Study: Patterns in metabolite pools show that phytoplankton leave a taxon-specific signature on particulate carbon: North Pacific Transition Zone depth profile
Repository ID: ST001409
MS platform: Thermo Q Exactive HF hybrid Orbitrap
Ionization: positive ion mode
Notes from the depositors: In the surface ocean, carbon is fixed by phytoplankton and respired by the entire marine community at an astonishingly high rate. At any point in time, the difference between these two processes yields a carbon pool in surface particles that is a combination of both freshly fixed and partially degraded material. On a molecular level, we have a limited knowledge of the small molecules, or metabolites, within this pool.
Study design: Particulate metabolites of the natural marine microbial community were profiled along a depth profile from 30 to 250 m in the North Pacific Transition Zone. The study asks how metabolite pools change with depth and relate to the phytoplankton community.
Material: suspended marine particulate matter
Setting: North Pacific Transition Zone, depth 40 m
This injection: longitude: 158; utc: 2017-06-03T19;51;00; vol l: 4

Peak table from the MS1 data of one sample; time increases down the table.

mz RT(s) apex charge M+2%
545.030 694 8.2e4 - -
351.135 694 7.9e4 - -
133.105 694 6.5e4 - -
299.136 694 6.4e4 - -
265.074 694 6.4e4 - -
228.123 694 5.9e4 - -
393.078 694 5.1e4 - -
218.103 694 5.0e4 - -
119.069 694 4.5e4 - -
562.119 694 4.5e4 - -
172.181 694 4.4e4 - -
288.095 694 4.0e4 - -
153.066 694 4.0e4 - -
363.140 695 3.6e5 - -
144.077 695 3.4e5 - -
376.051 695 2.1e5 - -
773.078 695 1.9e5 1 33
213.123 695 1.9e5 - -
501.066 695 1.6e5 - -
626.082 695 1.0e5 - -
273.019 695 9.7e4 - -
587.139 695 8.6e4 - -
253.033 695 7.2e4 - -
161.092 695 5.6e4 - -
648.063 695 5.5e4 - -
126.078 695 5.4e4 - -
337.110 695 5.3e4 - -
313.143 695 5.2e4 - -
400.029 695 4.5e4 - -
200.103 695 4.4e4 - -
566.085 695 4.3e4 - -
178.123 696 2.6e5 - -
108.012 696 1.5e5 - -
224.128 696 1.1e5 - -
261.056 696 6.3e4 - -
240.090 696 4.8e4 - -
123.021 696 4.7e4 - -
335.084 696 1.5e5 - -
333.087 696 4.3e4 - -
106.087 699 1.6e5 - -
315.203 699 7.8e4 - -
168.052 699 6.5e4 - -
169.044 699 6.4e4 - -
133.059 699 5.9e4 - -
480.179 699 5.5e4 - -
229.118 699 5.0e4 - -
290.135 699 4.4e4 - -
752.189 699 4.2e4 - -
229.130 699 4.2e4 - -
491.224 700 2.7e5 1 -
323.064 700 1.3e5 - -
605.194 700 9.1e4 - -
337.153 700 7.5e4 - -
228.196 700 7.4e4 - -
89.042 700 7.2e4 - -
127.019 700 6.3e4 - -
124.076 700 5.5e4 - -
497.205 700 4.8e4 - -
150.066 700 4.2e4 - -
91.095 700 3.9e4 - -
371.187 701 2.4e5 - -
202.108 701 8.8e4 - -
304.161 701 7.0e4 - -
374.194 701 6.1e4 - -
85.085 701 5.1e4 - -
112.040 701 5.1e4 - -
122.060 701 4.1e4 - -
168.044 702 1.8e5 - -
397.057 702 8.7e4 - -
627.175 702 8.3e4 - -
102.046 702 7.9e4 - -
148.087 702 7.5e4 - -
312.105 702 7.4e4 - -
416.216 702 7.3e4 - -
522.120 702 7.3e4 - -
172.133 702 5.7e4 - -
246.134 702 5.3e4 - -
384.221 702 5.3e4 - -
147.538 702 5.1e4 - -
146.617 702 5.0e4 - -
224.095 702 4.8e4 - -
315.301 702 4.6e4 - -
85.029 702 4.3e4 - -
134.118 702 4.3e4 - -
544.102 702 4.1e4 - -
293.146 703 1.0e5 - -
393.120 703 9.2e4 - -
643.140 703 4.8e4 - -
164.082 703 4.8e4 - -
155.118 703 4.5e4 - -
180.102 703 4.3e4 - -
266.223 703 4.2e4 - -
228.069 703 4.2e4 - -
112.023 703 4.1e4 - -
148.074 704 3.0e5 - -
376.142 704 2.6e5 - -
125.082 704 2.5e5 - -
102.055 704 2.2e5 - -
360.150 704 7.9e4 - -
151.070 704 6.5e4 - -
242.223 704 6.2e4 - -
283.283 704 6.0e4 - -
310.038 704 5.8e4 - -
429.137 704 5.7e4 - -
272.091 704 4.3e4 - -
227.524 704 4.1e4 - -
347.204 705 2.0e5 - -
134.081 705 1.9e5 - -
493.206 705 1.7e5 - -
289.187 705 1.4e5 - -
131.047 705 1.1e5 - -
524.143 705 7.1e4 - -
190.071 705 5.8e4 - -
107.061 705 5.2e4 - -
419.088 705 5.2e4 - -
379.150 705 4.4e4 - -
127.070 705 4.2e4 - -
191.093 705 4.1e4 - -
144.065 705 3.9e4 - -
338.342 706 3.2e5 1 -
223.063 706 2.0e5 - -
204.123 706 1.5e5 - -
284.160 706 8.1e4 - -
207.124 706 8.1e4 - -
170.058 706 7.5e4 - -
175.108 706 7.0e4 - -
225.054 706 6.6e4 - -
506.089 706 6.4e4 - -
278.212 706 5.6e4 - -
319.198 706 5.5e4 - -
500.072 706 4.2e4 - -
185.032 706 4.1e4 - -
162.103 706 4.1e4 - -
383.218 707 2.0e5 - -
259.129 707 1.1e5 - -
228.100 707 9.1e4 - -
191.040 707 9.1e4 - -
219.098 707 8.8e4 - -
247.167 707 7.3e4 - -
587.229 707 6.9e4 - -
313.176 707 6.7e4 - -
263.106 707 6.4e4 - -
151.048 707 6.3e4 - -
176.103 707 6.2e4 - -
163.075 707 5.9e4 - -
165.102 707 5.1e4 - -
316.055 707 5.0e4 - -
576.193 707 5.0e4 - -
252.090 707 4.8e4 - -
137.071 707 4.6e4 - -
220.118 707 4.3e4 - -
87.056 707 1.9e5 - -
304.100 707 1.0e5 - -
316.982 707 6.9e4 - -
210.087 707 6.1e4 - -
211.012 707 5.7e4 - -
204.098 707 5.3e4 - -
570.179 707 4.5e4 - -
405.099 707 3.9e4 - -
253.056 708 7.7e4 - -
318.106 708 4.3e4 - -
411.107 709 5.1e4 - -
428.009 709 5.0e4 - -
282.279 710 2.7e5 - -
216.123 710 1.5e5 - -
117.055 710 1.1e5 - -
160.097 710 8.2e4 - -
355.111 710 7.7e4 - -
344.148 710 6.2e4 - -
391.084 710 4.9e4 - -
211.300 710 4.2e4 - -
72.045 711 1.4e5 - -
381.074 711 1.2e5 - -
492.101 711 1.0e5 - -
320.083 711 9.8e4 - -
116.035 711 8.8e4 - -
304.088 711 5.2e4 - -
390.161 711 4.8e4 - -
406.027 711 4.5e4 - -
215.070 711 4.0e4 - -
301.143 712 3.4e5 1 -
177.025 712 2.9e5 - -
348.078 712 2.5e5 - -
316.162 712 1.0e5 - -
244.118 712 9.8e4 - -
202.071 712 9.1e4 - -
264.090 712 8.9e4 - -
302.994 712 8.5e4 - -
470.118 712 7.9e4 - -
388.113 712 6.8e4 - -
149.082 712 6.5e4 - -
226.080 712 6.0e4 - -
246.181 712 6.0e4 - -
272.172 713 2.5e5 1 -
340.036 713 2.4e5 - -
266.124 713 1.2e5 - -
362.094 713 7.3e4 - -
136.590 713 7.1e4 - -
210.055 713 4.8e4 - -
89.116 714 2.6e5 - -
